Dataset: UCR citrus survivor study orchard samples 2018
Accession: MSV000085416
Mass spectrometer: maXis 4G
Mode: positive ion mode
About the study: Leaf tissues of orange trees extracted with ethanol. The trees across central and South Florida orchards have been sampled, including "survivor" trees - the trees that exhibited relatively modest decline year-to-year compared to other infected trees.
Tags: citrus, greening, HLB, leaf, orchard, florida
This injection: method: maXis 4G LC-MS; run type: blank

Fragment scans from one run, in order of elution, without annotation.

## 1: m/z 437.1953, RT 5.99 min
m/z 437.1902|100; 409.1382|7; 354.0275|8; 339.9711|7; 324.9867|7; 321.1086|9; 319.1100|8; 266.9521|8; 260.0399|7; 175.0361|7; 169.0122|8; 123.0748|7; 121.0622|7; 110.0711|12.

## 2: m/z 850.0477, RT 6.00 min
m/z 850.0524|28; 840.2402|10; 809.0001|13; 808.0078|100; 599.7508|11; 434.9427|10; 239.0919|9; 209.9361|11; 197.0189|11; 196.9901|11; 136.0030|10; 129.0542|10; 87.0619|13; 80.9496|11.

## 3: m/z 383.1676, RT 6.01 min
m/z 381.2407|86; 326.9694|53; 295.1906|59; 228.9415|57; 223.1299|54; 214.9868|50; 205.0718|50; 181.0832|72; 164.0844|49; 149.0612|68; 129.0022|61; 123.0434|100; 121.0619|73; 117.0923|61.

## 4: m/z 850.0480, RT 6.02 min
m/z 809.0220|22; 808.0039|100; 676.0257|16; 675.9734|37; 635.9638|14; 452.9316|16; 441.1890|14; 431.9463|25; 298.9304|18; 276.8399|15; 227.9304|17; 225.9348|20; 221.0579|14; 115.0739|16.

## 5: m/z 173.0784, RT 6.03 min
m/z 173.0768|100; 157.0175|14; 154.1230|8; 151.0174|10; 145.0948|10; 132.0013|12; 131.9754|10; 119.0837|9; 116.9217|9; 104.0130|12; 100.0768|11; 97.0677|9; 95.0511|10; 84.9615|14.

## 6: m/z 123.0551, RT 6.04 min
m/z 123.0539|100; 119.0393|6; 109.0287|20; 105.0320|8; 101.0304|8; 100.0748|7; 100.0254|8; 99.9503|5; 88.0238|16; 81.0571|10; 79.0538|17; 79.0119|8.

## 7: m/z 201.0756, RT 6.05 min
m/z 201.0735|100; 185.0481|7; 179.0031|7; 176.9774|8; 162.0118|7; 161.1279|9; 160.1399|12; 158.9604|7; 153.9534|11; 130.9689|7; 128.0754|10; 115.9805|12; 113.9865|11; 110.0474|9.

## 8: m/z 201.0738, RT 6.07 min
m/z 201.0728|100; 173.0644|15; 158.9863|9; 158.9598|9; 140.9837|14; 131.9710|30; 117.9334|16; 109.0481|8; 102.0853|7.

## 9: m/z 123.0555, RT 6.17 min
m/z 123.0552|100; 113.9647|36; 106.0184|15; 90.9488|16; 88.0247|51.

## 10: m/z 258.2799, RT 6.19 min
m/z 258.2798|100; 243.1632|9; 240.2680|15; 240.2512|12; 235.0478|8; 234.8843|7; 216.9684|6; 175.9560|7; 172.9932|11; 170.0135|7; 157.0870|6; 121.0924|8; 120.9889|8; 96.0878|10.

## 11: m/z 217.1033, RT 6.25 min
m/z 217.1056|100; 206.2545|13; 205.0901|13; 189.0503|17; 183.0356|17; 175.9534|13; 163.0974|17; 159.0635|19; 149.0095|12; 146.0146|17; 136.9306|12; 133.9694|15; 97.9922|16; 86.0297|19.

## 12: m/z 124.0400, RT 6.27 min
m/z 124.0412|100; 115.9640|28; 110.0366|20; 108.0694|20; 106.0649|21; 101.0301|16; 80.0512|22; 79.0163|30.
